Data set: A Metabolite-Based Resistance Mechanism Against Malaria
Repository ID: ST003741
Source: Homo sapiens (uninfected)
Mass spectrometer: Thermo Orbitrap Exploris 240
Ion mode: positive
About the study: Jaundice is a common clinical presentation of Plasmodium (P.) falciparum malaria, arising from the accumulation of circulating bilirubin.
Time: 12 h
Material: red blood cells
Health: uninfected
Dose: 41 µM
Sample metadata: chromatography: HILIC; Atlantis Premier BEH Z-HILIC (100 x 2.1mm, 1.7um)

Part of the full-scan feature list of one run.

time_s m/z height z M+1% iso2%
994 759.3519 4.9e5 - - -
994 838.2768 3.3e5 - - -
994 779.4266 3.0e5 - - -
994 793.9442 2.9e5 - - -
994 813.1092 2.0e5 - - -
994 795.6835 1.9e5 - - -
994 428.0361 1.2e5 - - -
994 896.2903 1.2e5 - - -
994 88.5504 1.2e5 - - -
994 98.9679 1.2e5 - - -
995 841.9997 3.0e5 - - -
995 858.2271 2.7e5 - - -
995 843.1106 2.7e5 - - -
995 837.4962 2.6e5 1 56 -
995 845.4404 2.5e5 - - -
995 894.3493 2.3e5 - - -
995 723.3831 2.1e5 - - -
995 765.3545 2.0e5 - - -
995 843.0553 2.0e5 - - -
995 794.6307 1.9e5 - - -
995 801.3639 1.5e5 - - -
996 889.5865 4.2e5 - - -
996 794.8937 3.3e5 - - -
996 889.1750 2.9e5 - - -
996 794.2618 2.1e5 - - -
996 896.8207 1.9e5 - - -
997 839.4414 2.8e5 - - -
997 802.4707 1.9e5 - - -
997 845.9983 1.8e5 - - -
997 897.9949 1.7e5 - - -
997 798.8405 1.2e5 - - -
997 136.0615 1.1e5 - - -
998 800.3149 3.5e5 1 53 -
998 756.3493 2.8e5 - - -
998 843.2212 2.8e5 - - -
998 857.7698 2.7e5 - - -
998 838.4412 2.6e5 - - -
998 837.8307 2.5e5 2 109 -
998 891.4688 2.1e5 - - -
998 721.0486 1.7e5 - - -
998 847.8288 1.2e5 - - -
999 840.7755 2.9e5 - - -
999 760.3994 2.5e5 - - -
999 838.2201 2.3e5 - - -
999 889.5275 2.2e5 - - -
999 813.0041 2.2e5 - - -
999 796.5261 2.1e5 - - -
999 895.1131 1.8e5 - - -
999 896.7011 1.7e5 - - -
999 848.0520 1.6e5 - - -
999 839.2763 1.3e5 - - -
1000 846.8841 3.9e5 - - -
1000 839.5535 3.8e5 - - -
1000 840.8334 3.2e5 - - -
1000 804.1555 2.8e5 - - -
1001 840.6117 5.0e5 - - -
1001 757.0020 4.3e5 - - -
1001 760.5476 3.8e5 - - -
1001 800.4719 3.1e5 - - -
1001 893.5850 3.0e5 - - -
1001 794.9992 2.7e5 - - -
1001 839.1652 2.5e5 3 85 -
1001 851.4959 2.5e5 - - -
1001 760.3484 2.4e5 - - -
1001 897.3474 2.0e5 - - -
1002 893.1744 6.2e5 - - -
1002 891.7634 6.2e5 1 28 -
1002 758.3503 6.0e5 - - -
1002 758.4001 5.7e5 - - -
1002 799.1044 5.1e5 - - -
1002 844.9400 4.3e5 - - -
1002 844.8862 4.0e5 3 79 -
1002 850.0533 3.6e5 - - -
1002 799.7359 3.3e5 - - -
1002 846.9961 2.9e5 1 64 -
1002 858.3933 2.8e5 - - -
1002 805.8421 2.7e5 - - -
1002 848.2173 2.4e5 - - -
1002 848.7772 2.3e5 - - -
1002 813.3208 2.2e5 - - -
1002 848.8843 2.0e5 - - -
1002 896.4077 1.9e5 - - -
1003 798.0525 6.1e5 1 71 -
1003 799.5785 5.6e5 1 55 40
1003 155.0300 5.3e5 - - -
1003 892.3511 4.8e5 - - -
1003 846.4425 3.6e5 - - -
1003 241.9994 3.6e5 - - -
1003 896.0562 3.5e5 - - -
1003 894.4671 3.0e5 - - -
1003 893.7036 3.0e5 - - -
1003 893.6436 2.9e5 - - -
1003 851.5558 2.7e5 - - -
1003 892.6445 2.6e5 - - -
1003 846.1630 2.6e5 - - -
1003 897.6411 2.5e5 - - -
1003 805.3132 2.4e5 - - -
1003 850.1680 2.3e5 3 193 -
1003 894.9980 2.1e5 - - -
1003 888.6440 2.0e5 - - -
1003 839.6107 1.9e5 - - -
1003 802.7352 1.9e5 - - -
1003 845.7750 1.8e5 - - -
1003 849.0495 1.6e5 - - -
1003 845.7182 1.6e5 3 186 -
1003 888.8228 1.2e5 - - -
1004 892.4102 5.4e5 - - -
1004 893.5269 5.2e5 1 67 -
1004 841.8337 4.7e5 - - -
1004 128.0191 4.7e5 - - -
1004 845.1093 4.5e5 - - -
1004 228.1955 4.0e5 - - -
1004 888.2917 3.4e5 1 83 -
1004 798.6838 3.0e5 - - -
1004 759.7502 3.0e5 - - -
1004 890.1170 2.8e5 - - -
1004 337.9691 2.7e5 - - -
1004 851.6106 2.6e5 - - -
1004 892.5282 2.5e5 - - -
1004 845.3857 2.4e5 1 82 -
1004 795.2087 2.1e5 - - -
1004 192.0616 2.0e5 - - -
1004 896.1117 1.7e5 - - -
1005 759.6012 6.1e5 1 64 -
1005 759.6513 4.8e5 - - -
1005 758.5506 4.6e5 - - -
1005 843.9991 4.5e5 - - -
1005 223.9887 4.2e5 - - -
1005 891.7062 4.2e5 - - -
1005 844.8311 3.7e5 3 107 -
1005 848.9966 3.6e5 - - -
1005 894.6432 3.3e5 - - -
1005 805.4765 2.7e5 - - -
1005 894.9360 2.0e5 - - -
1005 892.5869 1.7e5 - - -
1005 309.9741 1.7e5 - - -
1005 291.9762 1.6e5 - - -
1005 806.7344 1.5e5 - - -
1005 423.9544 1.5e5 - - -
1006 758.4496 5.1e5 - - -
1006 893.4680 4.9e5 - - -
1006 758.5010 4.8e5 - - -
1006 894.8203 4.1e5 - - -
1006 892.4687 4.0e5 - - -
1006 850.4464 3.7e5 - - -
1006 894.7610 3.6e5 - - -
1006 172.1329 3.3e5 - - -
1006 805.6355 3.0e5 - - -
1006 722.3816 2.9e5 - - -
1006 800.7868 2.4e5 - - -
1006 889.4697 2.2e5 - - -
1006 793.1029 2.1e5 - - -
1006 802.3134 2.0e5 - - -
1006 94.0449 1.7e5 - - -
1006 765.5535 1.7e5 - - -
1006 842.8334 6.0e5 - - -
1006 799.8411 4.4e5 - - -
1006 800.6826 4.3e5 - - -
1006 803.1015 3.5e5 - - -
1006 839.3872 3.3e5 - - -
1006 888.4093 2.6e5 - - -
1006 887.9977 2.5e5 - - -
1006 846.1076 2.2e5 - - -
1007 843.9430 6.5e5 - - -
1007 843.8873 5.3e5 - - -
1007 758.2505 4.9e5 - - -
1007 800.4206 4.8e5 - - -
1007 759.5514 4.8e5 - - -
1007 842.9434 4.4e5 - - -
1007 758.7002 4.3e5 2 74 -
1007 844.9981 3.3e5 - - -
1007 891.6464 3.3e5 - - -
1007 801.3647 3.1e5 - - -
1007 845.2762 3.0e5 - - -
1007 888.5267 2.8e5 - - -
1007 888.7620 2.3e5 - - -
1007 793.9463 2.3e5 - - -
1007 838.3857 2.0e5 - - -
1007 760.2481 1.8e5 - - -
1007 802.8933 1.3e5 - - -
1008 843.8324 6.6e5 - - -
1008 893.3510 6.4e5 - - -
1008 798.5261 5.7e5 - - -
1008 757.6022 5.4e5 - - -
1008 799.6322 4.4e5 - - -
1008 844.1088 4.3e5 3 118 -
1008 845.0544 4.0e5 - - -
1008 758.3000 3.6e5 - - -
1008 798.9980 3.6e5 - - -
1008 800.3661 3.6e5 - - -
1008 757.7014 3.1e5 - - -
1008 890.0581 2.8e5 - - -
1008 889.2359 2.0e5 - - -
1008 801.4703 1.8e5 - - -
1009 798.4735 6.7e5 - - -
1009 893.2330 5.6e5 1 37 -
1009 758.3502 4.9e5 - - -
1009 893.4097 4.9e5 - - -
1009 758.6511 4.1e5 - - -
1009 798.6316 3.5e5 - - -
1009 797.5796 3.4e5 - - -
1009 850.3923 3.3e5 - - -
1009 839.4411 2.9e5 - - -
1009 841.9437 2.8e5 3 236 -
1009 891.4704 2.8e5 - - -
1009 838.4418 2.1e5 - - -
1009 795.3153 1.9e5 - - -
1009 758.0006 1.8e5 - - -
1009 859.5630 1.4e5 - - -
1010 757.5524 6.2e5 - - -
1010 843.0002 5.3e5 - - -
1010 759.5015 5.1e5 - - -
1010 800.6306 4.8e5 - - -
1010 721.3356 4.4e5 - - -
1010 723.3349 3.5e5 - - -
1010 779.4267 3.5e5 - - -
1010 795.3668 3.5e5 - - -
1010 796.5263 3.4e5 - - -
1010 797.6317 3.4e5 - - -
1010 723.1925 2.9e5 - - -
1010 894.7036 2.9e5 - - -
1010 894.2898 2.5e5 - - -
1010 894.5845 2.5e5 - - -
1010 840.7773 2.5e5 - - -
1010 800.2082 2.5e5 - - -
1010 802.7855 2.4e5 - - -
1010 794.1033 2.3e5 - - -
1010 795.0524 2.2e5 - - -
1010 802.2619 2.1e5 - - -
1010 839.2767 2.0e5 - - -
1010 804.5761 1.6e5 - - -
1010 836.9415 1.4e5 - - -
1011 798.5789 4.6e5 - - -
1011 796.7376 4.3e5 - - -
1011 758.6008 3.0e5 - - -
1011 858.1157 2.9e5 - - -
1011 839.3315 2.6e5 - - -
1011 794.0505 2.4e5 - - -
1011 888.9405 1.8e5 - - -
1011 722.4306 1.7e5 - - -
1012 756.5013 2.8e5 - - -
1012 839.4993 2.6e5 - - -
1012 805.5280 2.4e5 - - -
1012 795.4727 2.1e5 - - -
1013 721.2403 6.4e5 - - -
1013 813.1628 3.0e5 - - -
1013 858.2267 2.4e5 - - -
1013 714.6428 1.5e5 - - -
1014 757.6517 3.8e5 - - -
1014 779.7915 3.0e5 - - -
1014 838.2200 2.7e5 3 77 -
1014 887.1158 1.6e5 - - -
1014 801.5241 1.5e5 - - -
1015 894.4089 3.3e5 - - -
1015 893.8769 3.1e5 - - -
1015 795.9988 2.7e5 - - -
1015 840.0534 2.6e5 - - -
1015 794.5772 2.6e5 - - -
1015 847.1628 1.8e5 - - -
1015 756.3004 1.8e5 - - -
1015 889.0557 1.7e5 - - -
1016 721.1922 4.6e5 - - -
1016 887.3491 3.0e5 - - -
1016 797.7372 2.4e5 - - -
1016 887.2899 2.1e5 - - -
1016 805.7419 1.9e5 - - -
1016 847.2176 1.2e5 - - -
1016 801.8918 1.1e5 - - -
1017 805.5830 2.4e5 - - -
1017 845.1641 1.8e5 2 104 -
1017 765.4018 1.6e5 - - -
1017 801.2041 1.6e5 - - -
1017 837.0522 1.4e5 - - -
1017 888.2338 3.6e5 - - -
1017 894.5247 2.8e5 - - -
1017 802.4191 2.3e5 - - -
1017 88.5680 1.8e5 - - -
1017 185.9832 1.8e5 - - -
1017 845.4378 1.7e5 - - -
1017 893.7000 1.2e5 - - -
1018 858.2822 3.6e5 - - -
1018 846.8302 2.6e5 - - -
1018 846.9399 2.5e5 - - -
1018 850.3924 2.4e5 - - -
1018 845.2191 2.2e5 - - -
1018 794.2105 1.8e5 - - -
1018 805.4215 1.8e5 - - -
1018 890.2935 1.8e5 - - -
1018 800.6303 1.7e5 - - -
1018 765.3548 1.6e5 - - -
1018 886.4697 9.4e4 - - -
1019 796.2636 5.3e5 - - -
1019 797.7895 4.6e5 - - -
1019 887.9384 2.9e5 - - -
1019 843.2190 2.6e5 - - -
1019 839.1660 2.2e5 - - -
1019 797.6859 2.1e5 - - -
1019 837.3307 2.1e5 - - -
1019 838.3310 2.0e5 - - -
1019 888.8221 2.0e5 - - -
1019 850.6143 1.9e5 - - -
1019 754.9990 1.8e5 - - -
1019 805.7923 1.6e5 - - -
1019 836.8860 1.5e5 3 111 -
1020 838.7770 4.0e5 - - -
1020 797.8428 3.3e5 - - -
1020 887.9969 2.8e5 - - -
1020 800.2607 2.6e5 - - -
1020 888.3493 2.4e5 - - -
1020 843.1637 2.0e5 - - -
1020 846.9968 2.0e5 - - -
1020 837.3861 2.0e5 - - -
1020 848.1617 1.5e5 - - -
1021 721.2880 5.6e5 - - -
1021 894.0543 3.7e5 - - -
1021 839.0532 3.7e5 - - -
1021 894.1722 2.7e5 - - -
1021 795.4191 2.5e5 - - -
1021 813.0572 2.5e5 - - -
1021 896.6424 2.5e5 - - -
1021 839.8874 2.3e5 - - -
1021 888.8797 1.8e5 - - -
1021 857.8696 1.6e5 - - -
1021 721.5737 1.6e5 - - -
1021 895.8198 1.4e5 - - -
1022 794.8416 4.3e5 - - -
1022 846.7185 2.7e5 - - -
1022 758.1508 2.7e5 1 48 -
1022 896.8193 2.1e5 - - -
1022 888.7048 2.1e5 - - -
1022 795.3668 1.9e5 - - -
1022 795.5260 1.9e5 - - -
1022 839.4417 1.8e5 - - -
1022 894.3493 1.7e5 - - -
1022 896.5836 1.7e5 - - -
1022 151.0963 1.0e5 - - -
1022 895.6433 9.8e4 - - -
1023 840.3328 5.7e5 - - -
1023 813.1098 3.9e5 - - -
1023 839.1099 3.6e5 - - -
1023 850.5039 2.4e5 - - -
1023 837.7763 2.4e5 - - -
1023 800.0507 2.3e5 - - -
1023 813.0046 1.7e5 - - -
1023 892.7612 1.7e5 - - -
1023 802.6304 1.2e5 - - -
1024 844.2185 3.5e5 - - -
1024 844.6631 3.1e5 - - -
1024 840.1661 3.1e5 2 107 -
1024 721.5263 2.7e5 - - -
1024 887.4086 2.6e5 - - -
1024 796.6843 2.1e5 - - -
1024 756.6503 2.1e5 - - -
1024 756.5508 2.0e5 - - -
1024 714.6422 1.6e5 - - -
1025 757.0008 3.9e5 - - -
1025 794.1561 2.2e5 - - -
1025 798.7894 1.9e5 - - -
1025 795.1041 1.8e5 - - -
1025 760.0977 1.6e5 - - -
1026 843.4997 4.9e5 2 83 -
1026 887.2320 2.9e5 - - -
1026 839.5536 2.4e5 - - -
1026 795.9484 2.3e5 - - -
1026 896.4664 1.8e5 - - -
1026 714.8087 1.7e5 - - -
1026 759.0996 1.5e5 - - -
1026 885.7423 1.5e5 - - -
1026 848.0493 1.4e5 - - -
1026 836.0516 1.1e5 - - -
1026 88.5504 1.1e5 - - -
1027 838.8316 4.5e5 1 39 -
1027 838.1090 3.6e5 2 73 -
1027 888.9389 2.9e5 - - -
1027 893.9951 2.8e5 - - -
1027 799.9976 2.7e5 - - -
1027 723.2874 2.6e5 - - -
1027 796.4740 2.5e5 - - -
1027 755.0486 2.4e5 - - -
1027 837.9418 2.4e5 - - -
1027 847.1084 2.1e5 - - -
1027 858.4501 1.9e5 - - -
1027 886.7040 1.8e5 - - -
1027 802.3655 1.7e5 - - -
1027 801.5770 1.7e5 - - -
1027 796.5797 1.4e5 - - -
1027 798.7367 1.4e5 - - -
1027 93.4636 1.3e5 - - -
1027 98.9679 9.5e4 - - -
1028 840.9448 4.7e5 - - -
1028 721.4309 3.9e5 - - -
1028 844.7197 3.4e5 - - -
1028 844.3296 3.3e5 - - -
1028 891.5865 2.7e5 - - -
1028 779.7911 2.7e5 - - -
1028 889.5874 2.6e5 - - -
1028 64.0156 2.5e5 - - -
1028 892.8782 1.9e5 - - -
1028 88.5621 1.7e5 - - -
1028 846.1647 1.6e5 - - -
